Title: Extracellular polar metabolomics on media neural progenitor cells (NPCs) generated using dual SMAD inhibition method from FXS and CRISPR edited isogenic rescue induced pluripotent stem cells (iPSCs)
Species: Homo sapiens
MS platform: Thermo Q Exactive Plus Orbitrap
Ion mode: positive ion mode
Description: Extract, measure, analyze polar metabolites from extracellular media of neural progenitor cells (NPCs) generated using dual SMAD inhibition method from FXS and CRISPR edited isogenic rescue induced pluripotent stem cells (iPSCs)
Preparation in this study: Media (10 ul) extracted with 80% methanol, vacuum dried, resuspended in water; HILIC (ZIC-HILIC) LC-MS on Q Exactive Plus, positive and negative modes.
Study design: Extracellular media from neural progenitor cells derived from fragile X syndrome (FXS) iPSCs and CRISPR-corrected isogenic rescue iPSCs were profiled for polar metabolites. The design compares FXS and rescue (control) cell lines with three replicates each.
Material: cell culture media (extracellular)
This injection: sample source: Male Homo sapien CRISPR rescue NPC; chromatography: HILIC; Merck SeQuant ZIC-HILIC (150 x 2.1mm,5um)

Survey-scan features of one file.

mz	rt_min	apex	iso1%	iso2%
90.092	0.43	1.4e6	-	-
105.102	0.65	2.6e6	-	-
130.159	0.82	1.5e7	10	-
88.076	0.84	4.6e6	-	-
90.092	0.89	1.6e6	-	-
88.076	1.04	4.7e6	-	-
104.107	1.11	3.5e6	-	-
127.123	1.13	3.2e6	-	-
112.087	1.28	8.8e5	-	-
127.123	1.30	3.8e6	-	-
98.072	1.30	8.0e5	-	-
168.069	1.32	3.6e6	-	-
104.071	1.35	1.3e6	-	-
104.107	1.37	3.6e6	-	-
105.102	1.54	2.8e6	-	-
104.107	1.59	3.2e6	-	-
73.077	1.59	9.4e5	-	-
237.196	1.61	1.1e6	-	-
138.102	1.66	7.5e5	-	-
90.092	1.76	1.3e6	-	-
127.087	1.78	7.2e5	-	-
664.463	1.90	8.0e5	37	-
708.489	1.90	5.6e5	33	-
449.312	1.93	7.0e6	27	4
393.286	1.93	3.0e6	21	-
376.259	1.93	1.8e6	21	-
576.410	1.93	1.1e6	33	-
620.437	1.93	1.0e6	34	7
532.384	1.93	9.7e5	31	-
488.358	1.93	8.6e5	30	-
336.228	1.93	8.0e5	22	-
471.294	1.93	6.4e5	27	-
444.332	1.93	6.1e5	28	-
415.211	1.95	1.2e6	29	-
432.238	1.97	1.1e6	29	-
387.180	2.00	4.2e6	23	3
404.207	2.00	1.5e6	23	-
105.070	2.00	6.9e5	-	-
279.093	2.12	2.8e6	19	-
648.379	2.19	6.3e5	29	-
